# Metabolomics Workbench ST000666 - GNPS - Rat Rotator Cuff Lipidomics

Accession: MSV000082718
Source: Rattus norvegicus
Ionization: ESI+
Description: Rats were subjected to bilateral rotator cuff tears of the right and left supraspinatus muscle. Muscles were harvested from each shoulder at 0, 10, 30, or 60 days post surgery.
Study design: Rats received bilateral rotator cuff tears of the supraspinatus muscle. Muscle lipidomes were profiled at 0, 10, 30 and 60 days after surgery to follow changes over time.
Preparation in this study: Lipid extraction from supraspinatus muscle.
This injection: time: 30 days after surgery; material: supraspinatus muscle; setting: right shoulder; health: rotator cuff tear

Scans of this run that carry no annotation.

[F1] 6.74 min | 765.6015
184.072 21.0, 185.075 5.1, 186.076 6.4, 187.079 2.5, 379.283 2.1, 386.275 3.6, 387.278 3.6, 613.519 9.7,
624.512 2.8, 754.542 9.3, 758.567 66.0, 759.573 5.1, 760.583 2.4, 765.598 100.0

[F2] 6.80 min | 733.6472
184.072 80.8, 185.077 4.0, 292.301 6.5, 305.281 2.1, 337.274 100.0, 339.289 22.7, 388.262 6.9, 390.278 37.2,
585.525 31.1, 708.534 2.6, 726.545 84.0

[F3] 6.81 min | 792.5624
184.073 6.8, 651.535 100.0, 780.592 13.5, 792.560 74.4

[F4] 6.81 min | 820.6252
184.072 15.1, 651.536 100.0, 762.589 2.2, 792.563 23.7, 820.623 48.5

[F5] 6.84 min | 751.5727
184.074 17.2, 361.275 31.9, 362.278 35.3, 364.262 9.7, 365.264 7.2, 387.290 19.8, 388.295 24.9, 390.277 24.5,
391.281 20.7, 604.540 16.2, 610.527 32.8, 733.541 4.7, 745.621 7.7, 749.592 100.0

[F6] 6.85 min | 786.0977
184.073 76.0, 341.305 10.4, 627.538 100.0, 756.596 3.3, 768.563 56.1, 784.120 2.3

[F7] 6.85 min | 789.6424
184.073 100.0, 185.076 34.2, 186.078 23.5, 627.532 6.8, 768.560 4.0, 785.588 3.1, 786.604 78.4, 787.121 5.5

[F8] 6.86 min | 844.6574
184.073 22.0, 786.604 100.0, 789.612 23.3, 806.607 39.0, 844.656 20.8

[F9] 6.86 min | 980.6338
184.073 12.2, 786.604 100.0, 789.610 5.6, 806.598 6.0, 844.653 5.3, 860.619 25.5, 980.633 14.7

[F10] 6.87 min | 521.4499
83.088 3.1, 252.272 5.3, 264.267 31.0, 265.272 50.6, 282.277 22.6, 521.455 100.0

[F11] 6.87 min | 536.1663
147.064 28.2, 149.042 21.1, 264.269 33.5, 265.270 38.5, 281.049 46.6, 299.063 42.1, 344.973 14.0, 415.039 24.5,
503.109 41.5, 503.501 23.5, 519.145 16.2, 521.463 41.6, 521.512 100.0, 536.165 96.4

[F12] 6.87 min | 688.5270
265.269 9.0, 299.062 36.0, 299.258 15.7, 311.259 35.7, 325.275 13.4, 378.275 18.2, 390.278 10.6, 503.108 12.3,
521.451 13.9, 521.514 14.8, 536.164 25.7, 547.510 20.1, 670.518 10.6, 688.528 100.0

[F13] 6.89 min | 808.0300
184.073 87.3, 185.077 27.0, 186.078 9.7, 787.619 3.6, 788.610 100.0

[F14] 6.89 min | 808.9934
146.981 5.6, 184.073 75.8, 185.076 6.2, 603.537 8.5, 625.518 32.3, 749.512 36.7, 749.594 4.4, 787.605 5.2,
788.609 100.0, 806.044 3.7

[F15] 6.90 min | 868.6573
184.073 16.6, 649.518 10.2, 683.599 2.4, 773.512 10.0, 774.609 3.6, 810.605 100.0, 813.622 20.7, 824.613 14.6,
832.587 52.3, 868.657 21.7

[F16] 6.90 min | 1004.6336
184.073 13.0, 649.516 2.4, 773.511 2.9, 810.602 100.0, 813.616 7.2, 824.616 3.4, 832.586 17.1, 868.659 8.6,
1004.632 6.8

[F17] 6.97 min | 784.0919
184.072 22.9, 185.076 2.6, 378.276 16.2, 387.289 53.1, 623.540 15.4, 764.561 100.0

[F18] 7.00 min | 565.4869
250.251 5.1, 252.267 2.9, 262.252 70.9, 263.257 8.8, 264.270 14.6, 280.264 9.2, 285.242 6.3, 311.260 4.4,
371.050 3.2, 516.506 3.5, 528.510 5.2, 546.524 100.0, 547.470 10.2, 547.526 29.2

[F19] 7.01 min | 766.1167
184.073 75.7, 378.275 2.9, 379.278 2.0, 387.289 5.5, 388.293 8.0, 624.541 2.4, 720.592 100.0

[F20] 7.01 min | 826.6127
184.072 71.5, 185.075 2.5, 341.304 1.7, 524.373 1.6, 627.534 17.7, 768.556 19.9, 786.603 48.2, 826.620 100.0

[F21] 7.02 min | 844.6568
184.072 13.7, 627.534 4.3, 659.597 2.6, 768.555 2.7, 786.602 100.0, 826.621 14.6, 844.653 17.7

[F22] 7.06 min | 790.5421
184.073 24.7, 185.076 1.5, 186.076 1.1, 387.289 2.3, 404.293 1.1, 605.549 2.3, 627.532 1.3, 649.514 13.5,
732.557 1.9, 747.495 5.8, 774.602 52.5, 790.546 100.0

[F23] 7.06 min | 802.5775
184.073 25.4, 185.076 3.8, 413.305 3.5, 603.535 7.0, 649.518 5.1, 744.591 100.0, 747.495 2.7, 774.604 3.3,
790.542 31.8

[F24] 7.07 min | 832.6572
184.073 23.8, 603.538 3.7, 649.517 8.7, 744.592 50.2, 773.511 8.8, 774.603 100.0, 802.626 54.1

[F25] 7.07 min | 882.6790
184.072 16.8, 649.519 6.2, 744.590 3.6, 773.510 6.2, 774.601 43.7, 802.625 4.5, 824.617 100.0, 832.589 48.8,
882.669 20.5

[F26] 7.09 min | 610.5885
59.063 25.7, 311.259 40.6, 312.261 9.5, 313.264 6.3, 337.275 37.6, 338.278 9.1, 339.280 7.7, 534.527 4.1,
573.490 56.6, 575.495 27.2, 591.498 9.6, 593.507 8.0, 608.522 18.2, 610.589 100.0

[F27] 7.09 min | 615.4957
264.267 4.3, 311.259 14.5, 312.261 12.4, 313.263 6.5, 337.274 10.5, 338.278 12.0, 339.281 8.0, 534.525 4.2,
573.491 24.2, 575.496 34.8, 593.501 7.5, 608.527 7.8, 610.587 100.0, 615.494 15.9

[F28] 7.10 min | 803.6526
184.073 23.4, 185.075 5.7, 266.285 7.7, 292.298 7.1, 311.258 4.3, 313.275 100.0, 339.290 80.6, 364.262 22.1,
390.277 32.6, 561.522 29.2, 684.531 4.6, 702.544 64.7, 744.588 4.5, 745.593 42.8

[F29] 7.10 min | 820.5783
184.073 100.0, 185.076 6.6, 186.077 3.2, 313.275 8.6, 339.289 7.8, 390.279 4.7, 561.520 3.6, 679.567 55.5,
702.542 14.3, 745.594 30.6, 762.600 23.0, 802.628 3.4, 803.627 77.3, 818.023 4.7

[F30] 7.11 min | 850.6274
184.073 38.7, 790.515 2.2, 824.619 100.0, 850.633 50.6

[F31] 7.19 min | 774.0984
184.073 53.7, 185.075 5.6, 629.550 100.0, 632.560 4.6, 770.599 72.7

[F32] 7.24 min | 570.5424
268.265 12.9, 286.256 7.2, 286.274 37.3, 304.281 3.7, 552.536 27.3, 552.580 3.3, 570.543 100.0

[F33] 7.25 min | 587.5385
69.038 2.5, 81.074 2.4, 250.254 2.2, 268.267 5.5, 286.274 29.5, 305.284 8.5, 307.298 4.0, 313.279 4.0,
552.523 7.9, 552.544 4.4, 569.526 3.4, 570.447 4.1, 570.546 70.8, 587.539 100.0

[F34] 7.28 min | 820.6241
184.074 33.5, 679.568 2.3, 762.603 81.0, 788.618 10.9, 820.626 100.0

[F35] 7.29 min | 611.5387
307.300 8.2, 484.283 10.9, 599.503 76.7, 611.540 100.0

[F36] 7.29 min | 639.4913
307.301 12.1, 484.279 6.7, 599.506 48.5, 611.540 100.0, 639.495 24.0

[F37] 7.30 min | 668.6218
283.262 11.0, 307.299 9.5, 311.296 9.8, 313.250 2.8, 337.280 5.6, 387.286 3.1, 387.299 3.1, 484.286 10.2,
593.529 3.4, 599.505 50.9, 611.544 100.0, 639.452 3.5, 639.497 49.2, 639.560 31.5

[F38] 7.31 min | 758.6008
184.074 95.0, 203.180 5.7, 269.227 4.8, 294.317 15.6, 307.302 7.7, 361.276 100.0, 392.294 60.5, 466.333 4.0,
484.284 2.8, 611.536 26.8, 617.552 71.1, 734.547 5.2, 752.560 72.6, 752.649 2.6

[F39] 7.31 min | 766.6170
184.074 19.8, 378.277 14.1, 389.306 34.3, 512.312 2.0, 611.540 2.8, 617.552 21.1, 625.549 10.5, 752.561 4.7,
758.577 100.0

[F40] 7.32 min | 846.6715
184.074 21.1, 788.617 100.0, 811.670 7.9, 846.671 21.7

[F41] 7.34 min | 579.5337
71.086 0.8, 239.239 1.8, 253.258 1.3, 387.292 15.8, 510.299 14.5, 521.831 1.2, 523.474 37.4, 523.623 1.1,
528.308 5.0, 528.331 1.0, 528.371 1.4, 579.535 100.0

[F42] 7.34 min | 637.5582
135.119 1.8, 149.132 1.7, 253.255 1.5, 289.288 1.6, 307.298 13.0, 340.289 1.9, 387.293 6.6, 510.300 9.4,
523.474 16.4, 528.308 1.8, 579.532 74.7, 602.515 2.3, 620.524 2.4, 637.554 100.0

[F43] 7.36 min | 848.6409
184.073 24.4, 185.076 2.6, 789.619 14.9, 790.623 100.0, 838.632 73.7

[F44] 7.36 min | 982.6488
184.073 11.3, 788.617 100.0, 789.622 4.1, 790.624 30.7, 838.635 3.9, 848.660 10.0, 982.646 31.9

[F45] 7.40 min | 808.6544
184.073 59.1, 625.519 4.8, 667.567 14.0, 749.514 7.1, 749.566 2.1, 757.511 6.3, 790.654 2.1, 800.616 100.0,
806.050 2.9

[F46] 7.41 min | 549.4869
95.085 0.5, 237.220 0.7, 239.238 0.7, 252.268 1.4, 253.272 1.2, 264.269 18.2, 265.272 15.5, 282.278 2.4,
283.282 2.1, 519.534 1.1, 530.530 2.0, 531.532 4.6, 547.759 1.0, 549.493 100.0

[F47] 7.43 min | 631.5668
264.269 3.1, 325.277 4.0, 337.272 3.0, 353.270 4.1, 379.289 2.5, 548.545 5.1, 549.493 5.1, 587.501 11.2,
589.511 2.4, 605.556 22.6, 622.544 5.2, 624.521 7.8, 624.606 100.0, 631.567 60.2

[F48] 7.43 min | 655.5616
264.268 4.4, 547.468 3.0, 548.538 4.1, 549.496 5.5, 587.505 9.9, 589.520 3.3, 605.553 15.1, 622.538 7.0,
624.511 8.6, 624.558 3.3, 624.603 100.0, 631.567 84.9, 631.613 5.6, 655.564 56.9

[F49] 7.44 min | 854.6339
184.073 53.6, 655.567 2.7, 796.590 4.8, 796.629 2.6, 814.636 100.0, 854.646 13.9

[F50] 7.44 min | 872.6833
184.073 22.0, 687.630 2.7, 814.634 100.0, 864.651 78.8, 872.688 27.0

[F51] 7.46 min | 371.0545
116.968 7.0, 159.015 2.4, 195.035 62.1, 239.238 2.9, 257.247 6.8, 268.951 2.6, 310.998 8.9, 311.259 50.4,
313.273 100.0, 329.006 14.8, 371.053 34.4

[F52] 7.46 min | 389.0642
116.968 10.9, 195.035 100.0, 311.261 3.3, 313.274 8.1, 329.008 2.8, 371.054 23.3, 389.065 4.9

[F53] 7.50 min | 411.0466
195.035 99.9, 217.018 100.0, 237.083 43.0, 411.048 13.0

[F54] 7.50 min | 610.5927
265.253 2.1, 311.259 58.0, 313.274 19.2, 337.275 15.4, 339.290 61.4, 355.070 4.5, 575.503 100.0, 593.516 14.2

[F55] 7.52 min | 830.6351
184.073 35.2, 631.566 10.1, 658.586 12.9, 772.588 9.1, 799.596 7.0, 799.669 100.0, 830.646 27.1

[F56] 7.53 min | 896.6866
184.073 18.2, 185.075 2.3, 831.705 2.1, 838.635 18.3, 839.638 100.0, 896.687 4.2

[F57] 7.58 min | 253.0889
59.063 43.3, 116.968 39.0, 134.978 3.3, 152.988 2.1, 195.036 100.0, 253.089 5.0

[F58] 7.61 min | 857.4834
184.073 6.4, 195.036 63.4, 641.549 2.7, 683.592 1.6, 765.542 3.5, 822.635 15.1, 824.545 2.7, 824.641 64.1,
857.483 100.0

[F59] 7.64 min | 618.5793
327.076 2.4, 383.140 4.7, 439.203 8.2, 495.267 20.6, 545.487 2.7, 551.329 17.7, 600.574 5.0, 601.519 100.0,
607.390 24.1

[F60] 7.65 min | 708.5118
257.249 2.2, 294.315 5.1, 307.300 2.8, 313.275 73.7, 392.293 37.8, 563.540 14.6, 607.386 3.5, 641.507 3.7,
663.455 5.4, 685.431 4.7, 704.560 100.0, 708.511 15.7

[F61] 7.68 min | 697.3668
603.521 4.5, 669.544 17.8, 677.566 16.7, 691.527 100.0, 697.366 7.4

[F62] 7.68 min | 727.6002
59.063 7.4, 600.504 2.0, 603.514 3.8, 603.546 2.9, 657.481 2.9, 669.546 23.3, 677.536 3.3, 677.577 14.9,
691.525 100.0, 697.365 12.3, 727.598 13.6

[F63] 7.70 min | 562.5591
264.270 53.0, 278.290 3.9, 282.283 20.6, 562.551 100.0

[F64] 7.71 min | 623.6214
59.064 2.9, 264.269 3.5, 307.301 12.3, 562.563 5.0, 589.437 2.2, 589.553 100.0, 623.614 10.9

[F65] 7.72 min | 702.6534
59.064 7.9, 262.253 40.7, 264.268 7.4, 307.300 5.5, 313.274 12.5, 339.289 11.5, 589.555 42.3, 608.578 12.3,
623.509 8.3, 623.620 11.4, 626.587 100.0, 644.531 43.3, 644.597 22.7, 702.644 42.5

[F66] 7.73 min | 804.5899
184.073 66.2, 185.076 1.7, 385.275 17.1, 420.325 9.3, 621.485 1.4, 663.572 4.5, 745.482 2.1, 746.607 10.2,
761.538 1.9, 769.663 3.9, 787.672 54.5, 804.597 100.0

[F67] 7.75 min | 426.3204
69.070 3.1, 86.095 4.3, 136.930 12.3, 162.946 100.0, 180.957 34.1, 184.072 15.4, 198.965 6.7, 222.021 13.9,
240.030 22.8, 258.039 8.4, 264.269 78.3, 383.167 11.7, 404.318 3.2, 422.328 7.8

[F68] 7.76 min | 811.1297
184.072 19.5, 426.323 3.0, 616.178 2.0, 617.180 10.9, 626.585 65.2, 627.588 12.6, 669.586 5.6, 750.580 100.0,
751.579 32.6, 774.636 18.1, 809.577 10.5

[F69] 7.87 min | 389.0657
116.967 12.4, 195.036 100.0, 371.055 19.9, 385.275 8.9, 389.066 5.1

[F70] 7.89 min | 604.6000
264.268 5.2, 551.505 12.9, 589.526 3.9, 591.496 100.0, 604.601 10.9

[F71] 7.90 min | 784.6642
184.073 33.1, 264.269 20.2, 586.594 8.1, 591.494 4.7, 604.604 22.7, 618.515 2.2, 622.612 3.2, 625.526 5.0,
643.598 6.7, 700.548 4.0, 723.533 2.2, 725.510 3.9, 766.539 6.7, 766.655 100.0

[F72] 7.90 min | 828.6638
184.072 25.8, 387.292 4.7, 415.321 2.4, 420.325 2.3, 612.610 2.2, 623.498 4.4, 665.591 2.1, 747.498 3.7,
784.582 5.7, 792.664 38.7, 793.608 2.3, 806.581 24.9, 806.646 85.8, 828.668 100.0

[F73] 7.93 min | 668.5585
266.284 8.1, 313.274 15.7, 337.275 25.2, 339.289 22.7, 353.306 26.1, 355.290 13.8, 385.274 100.0, 577.519 43.9,
615.538 72.1, 626.537 25.3, 633.549 15.7, 650.522 97.8, 650.580 37.2, 651.532 8.0

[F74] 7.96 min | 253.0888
59.064 38.7, 88.937 2.2, 116.968 34.4, 134.978 2.9, 152.989 2.3, 195.036 100.0, 237.084 4.9, 253.089 7.6

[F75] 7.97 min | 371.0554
116.968 4.9, 195.035 30.8, 268.950 2.7, 310.995 3.3, 329.006 7.4, 339.289 100.0, 371.054 30.5

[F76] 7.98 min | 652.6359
239.237 2.6, 245.225 3.3, 263.237 10.5, 353.268 7.5, 355.285 72.1, 379.285 100.0, 381.300 21.2, 387.290 6.0,
407.316 18.1, 547.473 22.9, 575.504 59.0, 617.518 2.9, 635.524 3.0, 644.532 72.8

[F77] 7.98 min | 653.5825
311.237 21.9, 355.285 78.5, 356.288 46.9, 379.284 100.0, 380.289 71.6, 381.300 19.7, 382.303 14.3, 407.316 22.4,
408.319 15.4, 547.472 19.7, 548.474 23.2, 575.505 43.4, 576.508 65.7, 635.536 16.6

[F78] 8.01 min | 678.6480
247.243 3.3, 265.252 6.9, 339.291 100.0, 379.285 4.7, 381.301 3.5, 603.537 64.6, 678.650 3.2

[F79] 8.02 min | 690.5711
265.253 4.2, 339.290 86.3, 340.289 4.4, 341.300 4.4, 379.285 22.5, 381.301 22.5, 390.307 4.3, 393.299 4.0,
601.521 12.2, 603.534 100.0, 655.560 9.0, 673.563 14.6, 678.572 45.5, 678.648 6.6

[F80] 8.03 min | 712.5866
321.211 2.1, 367.321 12.5, 385.273 2.6, 603.537 4.7, 633.472 5.6, 673.565 2.1, 677.556 2.3, 690.600 4.3,
693.543 100.0, 695.562 2.9, 712.591 19.4

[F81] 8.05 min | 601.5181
265.263 4.1, 299.255 8.1, 313.274 26.0, 314.278 4.8, 327.290 18.6, 341.308 18.5, 550.631 91.5, 561.523 53.9,
565.519 32.4, 565.541 5.1, 566.524 16.3, 583.529 9.0, 599.623 5.2, 601.519 100.0

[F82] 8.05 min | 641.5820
338.279 11.4, 339.283 18.2, 340.293 27.5, 341.295 40.4, 342.303 23.4, 343.314 8.5, 550.633 17.6, 566.518 10.1,
601.519 85.6, 604.542 8.2, 605.540 13.3, 606.544 97.9, 624.561 8.6, 641.578 100.0

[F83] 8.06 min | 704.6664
59.064 16.5, 341.019 2.0, 341.306 7.5, 355.071 3.3, 359.028 4.2, 429.088 8.5, 627.539 2.2, 628.604 3.3,
645.547 1.6, 662.571 1.9, 683.515 1.4, 684.202 26.2, 684.530 1.5, 704.667 100.0

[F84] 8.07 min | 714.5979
367.321 2.4, 369.302 3.3, 429.088 2.5, 628.608 4.2, 679.565 3.4, 684.203 10.2, 697.573 9.9, 704.585 7.4,
704.668 100.0, 714.608 12.4

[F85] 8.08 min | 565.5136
195.037 28.0, 203.179 2.5, 258.997 2.2, 268.950 2.1, 269.230 4.4, 295.005 3.1, 310.999 3.4, 329.008 14.4,
353.044 5.4, 361.275 51.2, 371.056 96.2, 371.083 3.3, 565.522 100.0

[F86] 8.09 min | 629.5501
250.254 7.9, 252.270 7.0, 262.254 100.0, 263.257 38.9, 264.269 82.3, 265.272 29.9, 280.264 13.5, 282.281 11.3,
287.237 15.5, 313.254 17.7, 387.290 21.2, 599.595 7.4, 610.593 19.0, 611.595 40.4

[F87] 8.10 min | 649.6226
250.254 3.7, 252.270 4.2, 262.253 46.8, 264.269 39.9, 280.264 6.7, 282.279 5.6, 610.591 12.2, 628.604 100.0,
629.552 4.8, 631.561 6.4, 631.615 23.0, 646.544 8.3, 646.610 12.2, 649.618 8.3

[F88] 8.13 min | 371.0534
116.967 11.8, 159.015 2.1, 184.855 4.0, 192.898 2.2, 195.036 82.0, 268.950 6.3, 295.006 2.8, 310.995 10.1,
329.006 16.3, 337.275 100.0, 353.044 3.9, 371.056 76.6

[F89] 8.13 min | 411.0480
195.035 15.8, 217.018 100.0, 268.950 2.3, 310.996 3.7, 329.007 5.7, 337.274 12.9, 371.055 18.3, 411.047 17.5

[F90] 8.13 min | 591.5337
195.034 2.9, 217.017 75.7, 329.006 2.6, 337.274 6.9, 371.055 12.1, 411.048 11.5, 591.535 100.0

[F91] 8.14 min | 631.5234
264.269 4.2, 299.257 3.6, 313.273 13.6, 327.290 23.4, 339.292 24.0, 353.307 11.5, 367.322 3.2, 591.537 100.0,
609.554 4.8, 618.518 3.4, 618.561 2.1, 618.622 8.5, 626.531 4.2, 626.572 29.2
